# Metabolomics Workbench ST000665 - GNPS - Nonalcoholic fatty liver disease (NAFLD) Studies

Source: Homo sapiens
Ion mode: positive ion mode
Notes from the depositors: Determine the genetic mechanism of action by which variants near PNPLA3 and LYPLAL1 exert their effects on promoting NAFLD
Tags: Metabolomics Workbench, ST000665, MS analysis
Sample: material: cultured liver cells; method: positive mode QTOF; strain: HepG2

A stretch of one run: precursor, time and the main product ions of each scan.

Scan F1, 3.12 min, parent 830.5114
Ion m/z, height
184.0726, 0.76
339.2913, 0.05
476.3130, 0.27
504.3451, 0.06
653.4732, 0.05
671.4853, 0.09
689.4991, 0.05
794.5209, 0.23
812.5342, 1.00

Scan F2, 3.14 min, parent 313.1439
Ion m/z, height
59.0603, 0.03
65.0412, 0.04
71.0853, 0.06
91.0559, 0.56
118.0882, 0.05
149.0233, 1.00
149.0962, 0.04
165.1355, 0.06
195.0348, 0.02
205.0872, 0.23
222.1188, 0.07
253.2294, 0.07
256.0926, 0.07
295.0858, 0.06
295.1961, 0.04
295.2253, 0.04
313.1457, 0.18

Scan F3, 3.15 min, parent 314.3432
Ion m/z, height
57.0741, 0.01
72.0834, 0.01
88.0759, 0.01
90.0923, 0.01
91.0550, 0.03
100.0748, 0.07
102.0922, 0.02
118.0830, 0.01
149.0197, 0.01
149.0330, 0.01
150.0261, 0.03
270.2793, 0.42
279.2259, 0.03
296.2950, 0.28
297.2349, 0.02
297.2694, 0.01
297.2877, 0.01
314.3416, 1.00

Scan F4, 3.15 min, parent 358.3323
Ion m/z, height
60.0458, 0.06
102.0920, 0.05
121.1030, 0.02
229.0378, 0.02
252.2712, 0.02
254.2793, 0.01
264.2693, 0.03
265.0606, 0.01
265.2600, 0.01
270.2928, 0.01
282.2819, 0.15
296.3319, 0.03
300.2879, 0.27
322.3131, 0.02
340.3208, 0.02
341.0926, 0.31
341.1371, 0.01
358.3309, 1.00

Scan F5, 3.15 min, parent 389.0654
Ion m/z, height
116.9683, 0.32
134.9778, 0.04
152.9882, 0.02
195.0357, 1.00
371.0548, 0.19
389.0644, 0.06

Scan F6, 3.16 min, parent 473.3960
Ion m/z, height
59.0640, 0.28
88.0758, 0.59
100.1190, 0.04
107.1005, 0.06
116.9679, 0.22
173.1543, 0.10
184.0715, 0.15
195.0351, 1.00
237.0827, 0.18
244.1998, 0.26
279.0187, 0.09
279.0926, 0.70
279.1814, 0.09
279.2686, 0.03
340.2892, 0.03
373.1977, 0.14
374.3177, 0.11
413.2706, 0.15

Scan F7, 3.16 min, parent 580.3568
Ion m/z, height
116.9672, 0.11
177.0256, 0.03
195.0358, 1.00
439.3507, 0.04
580.3588, 0.27

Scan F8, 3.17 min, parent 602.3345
Ion m/z, height
184.0700, 0.39
217.0163, 0.25
221.1755, 0.22
250.1791, 0.32
266.1696, 0.24
362.3090, 0.17
406.2871, 0.32
408.3064, 1.00
480.2061, 0.06
481.2151, 0.12
482.2076, 0.08
482.2239, 0.21
539.3115, 0.08
542.2194, 0.08
549.4124, 0.06
567.4399, 0.09
584.3963, 0.20
602.3407, 0.55

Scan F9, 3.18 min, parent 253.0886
Ion m/z, height
59.0626, 0.38
88.9378, 0.03
114.9520, 0.04
116.9684, 0.73
134.9792, 0.06
152.9890, 0.03
195.0360, 1.00
253.0883, 0.08

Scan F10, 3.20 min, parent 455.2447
Ion m/z, height
124.9974, 0.16
149.0184, 0.18
184.0699, 0.85
232.9771, 0.07
261.1080, 0.39
309.3302, 0.09
310.3145, 0.82
323.2232, 0.61
335.2282, 0.40
370.1589, 0.19
394.7733, 0.68
395.2263, 0.10
397.3138, 0.10
420.2436, 1.00
438.3878, 0.41

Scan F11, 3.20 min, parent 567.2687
Ion m/z, height
132.0520, 0.03
148.8890, 0.02
149.0756, 0.05
195.0323, 0.04
232.9835, 0.10
233.0892, 0.04
261.1137, 0.03
360.2935, 0.11
373.2404, 0.31
391.2465, 0.02
403.2590, 0.03
437.3212, 0.56
507.2649, 0.02
509.2888, 0.02
509.3051, 0.02
509.3205, 0.02
549.3676, 0.28
567.2721, 1.00

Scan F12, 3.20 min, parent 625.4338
Ion m/z, height
59.0643, 0.31
195.0312, 0.50
195.0494, 0.23
237.0893, 0.97
335.2343, 0.23
393.2059, 0.50
421.2206, 0.26
431.1129, 0.44
431.1977, 0.26
437.3054, 0.26
437.3305, 0.79
463.2408, 0.50
505.2976, 0.66
549.3800, 0.98
566.3257, 0.40
567.2598, 0.60
567.3751, 1.00
589.4009, 0.41

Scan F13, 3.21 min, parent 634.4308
Ion m/z, height
133.0638, 0.05
177.0925, 0.28
184.0751, 0.02
195.0374, 0.04
247.2088, 0.02
291.2332, 0.03
341.3055, 0.03
350.0619, 0.03
350.1531, 0.02
356.3642, 0.01
478.3235, 0.02
493.3860, 0.16
518.4080, 0.03
537.4375, 0.03
554.4669, 0.01
616.3938, 0.02
617.4184, 0.02
634.4249, 1.00

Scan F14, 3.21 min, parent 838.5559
Ion m/z, height
184.0720, 0.25
339.2865, 0.07
581.4149, 0.06
655.4840, 0.54
661.4821, 0.19
679.4865, 0.29
697.4923, 0.21
712.4494, 0.05
759.4686, 0.06
777.4859, 0.06
779.4741, 0.79
779.5228, 0.06
795.4683, 0.09
802.4932, 0.10
802.5294, 0.26
802.5641, 0.05
820.5297, 1.00
835.8420, 0.07

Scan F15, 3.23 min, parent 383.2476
Ion m/z, height
256.2625, 0.03
323.2248, 1.00
324.2270, 0.03
341.2356, 0.16
383.2513, 0.20

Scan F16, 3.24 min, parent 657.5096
Ion m/z, height
313.2740, 0.04
367.2733, 0.03
373.2407, 1.00
373.2870, 0.08
391.2586, 0.05
485.2626, 0.04
516.3666, 0.14
604.4553, 0.02
622.4555, 0.03
640.4984, 0.02
657.5118, 0.23

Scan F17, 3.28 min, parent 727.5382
Ion m/z, height
309.2086, 0.15
323.2259, 0.26
327.2224, 0.04
341.2348, 0.05
383.2476, 0.10
442.9867, 0.03
443.2670, 0.23
607.4962, 0.34
667.5142, 1.00
727.5295, 0.11

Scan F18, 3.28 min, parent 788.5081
Ion m/z, height
184.0736, 0.63
311.2611, 0.04
313.2730, 0.05
339.2853, 0.04
406.2986, 0.03
434.2665, 0.12
443.2625, 0.04
444.2703, 0.05
462.2968, 0.08
475.3398, 0.03
611.4622, 0.32
629.4763, 0.24
647.4907, 0.12
668.5101, 0.05
728.5428, 0.05
734.4768, 0.03
752.4852, 0.17
770.5135, 1.00

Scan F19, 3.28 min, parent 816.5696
Ion m/z, height
184.0734, 0.30
339.2893, 0.05
639.4950, 0.07
657.5023, 0.14
675.5083, 0.05
762.4996, 0.04
763.5220, 0.02
780.5195, 0.20
798.5546, 1.00

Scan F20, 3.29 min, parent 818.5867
Ion m/z, height
184.0738, 0.57
339.2924, 0.02
464.3147, 0.05
478.3315, 0.03
492.3448, 0.03
641.5043, 0.03
659.4791, 0.03
659.5204, 0.08
677.4648, 0.02
760.5090, 0.03
760.5792, 0.02
764.5190, 0.05
782.5247, 0.08
782.5618, 0.14
782.6245, 0.02
800.5716, 1.00
815.9584, 0.03

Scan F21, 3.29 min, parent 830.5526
Ion m/z, height
184.0740, 0.12
476.3130, 0.03
478.3269, 0.01
504.3440, 0.01
689.4844, 0.01
794.5243, 0.02
812.5397, 0.11
830.5507, 1.00

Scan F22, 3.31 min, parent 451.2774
Ion m/z, height
59.0629, 0.45
100.1129, 0.13
184.0750, 0.08
195.0322, 0.02
195.0397, 0.09
315.2328, 0.02
330.9178, 0.04
352.3112, 0.10
369.2808, 0.03
389.2591, 0.10
389.2720, 0.09
391.2309, 0.03
391.2533, 0.03
409.2744, 0.06
416.2659, 0.03
434.2808, 0.03
434.3529, 0.05
451.2837, 1.00

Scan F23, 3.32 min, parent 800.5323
Ion m/z, height
184.0725, 0.09
269.2258, 0.01
337.2755, 0.02
415.2135, 0.02
515.2327, 0.01
623.5035, 0.07
641.4738, 0.03
641.5140, 0.04
659.4830, 0.06
667.5580, 0.01
740.4398, 0.01
741.4208, 0.01
741.4537, 0.01
742.5261, 0.01
764.5215, 0.11
782.5275, 0.28
797.9144, 0.01
800.5267, 1.00

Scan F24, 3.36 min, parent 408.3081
Ion m/z, height
81.0196, 0.16
94.0274, 0.06
149.0230, 0.07
150.0890, 0.06
164.1045, 0.07
178.1205, 0.09
192.1352, 0.07
206.1514, 0.11
220.1673, 0.10
221.1750, 0.80
248.1612, 0.06
249.1699, 0.04
250.1778, 1.00
266.1728, 0.27
294.1689, 0.05
349.2411, 0.13
362.3038, 0.22
408.3069, 0.60

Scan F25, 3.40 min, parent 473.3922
Ion m/z, height
59.0647, 0.12
88.0771, 0.55
116.9686, 0.15
134.9791, 0.06
184.0703, 0.18
195.0341, 0.47
237.0853, 0.16
279.0258, 0.05
279.0895, 0.33
279.2828, 0.05
340.3621, 0.06
351.2363, 0.08
353.2352, 1.00
355.2612, 0.13
371.2454, 0.12
413.2505, 0.29
431.2579, 0.06
456.2243, 0.04

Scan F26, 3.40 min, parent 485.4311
Ion m/z, height
59.0639, 0.02
83.0874, 0.06
100.1127, 0.69
184.0765, 0.04
209.1711, 0.02
298.2984, 0.01
321.2075, 0.02
342.2381, 0.02
365.2121, 0.10
365.2214, 0.02
365.2546, 0.04
381.3117, 0.03
383.2350, 0.02
485.4295, 1.00

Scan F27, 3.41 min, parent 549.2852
Ion m/z, height
116.9642, 0.02
136.9292, 0.03
195.0331, 0.06
217.0173, 0.34
238.9999, 1.00
349.2403, 0.08
349.2618, 0.03
355.2565, 0.53
489.1623, 0.08
489.2572, 0.11
489.2747, 0.04
531.3699, 0.02
532.2707, 0.09
549.2841, 0.71

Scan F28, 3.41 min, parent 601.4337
Ion m/z, height
59.0621, 0.02
195.0354, 0.08
217.0151, 0.07
232.9869, 0.05
336.2892, 0.03
413.3256, 0.07
442.0947, 0.02
446.2515, 0.04
463.2821, 0.12
463.3021, 0.09
481.3041, 0.05
541.2474, 0.09
541.2792, 0.09
541.3286, 0.12
543.2703, 0.61
583.4353, 0.05
584.2752, 0.03
601.4311, 1.00

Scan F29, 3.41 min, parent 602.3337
Ion m/z, height
116.9677, 0.12
134.9762, 0.02
136.0391, 0.02
195.0355, 1.00
217.0176, 0.18
221.1743, 0.12
236.1662, 0.02
250.1772, 0.12
250.9927, 0.03
266.1734, 0.04
362.3046, 0.11
408.2942, 0.33
446.7600, 0.02
464.2888, 0.03
543.2644, 0.22
544.2729, 0.12

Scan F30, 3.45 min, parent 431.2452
Ion m/z, height
116.9678, 0.16
134.9776, 0.02
152.9882, 0.04
195.0354, 0.58
228.2011, 0.04
237.0831, 1.00
237.1217, 0.03
349.2399, 0.07
371.2352, 0.11
389.2276, 0.05
413.3181, 0.02
414.3229, 0.02
431.2395, 0.61
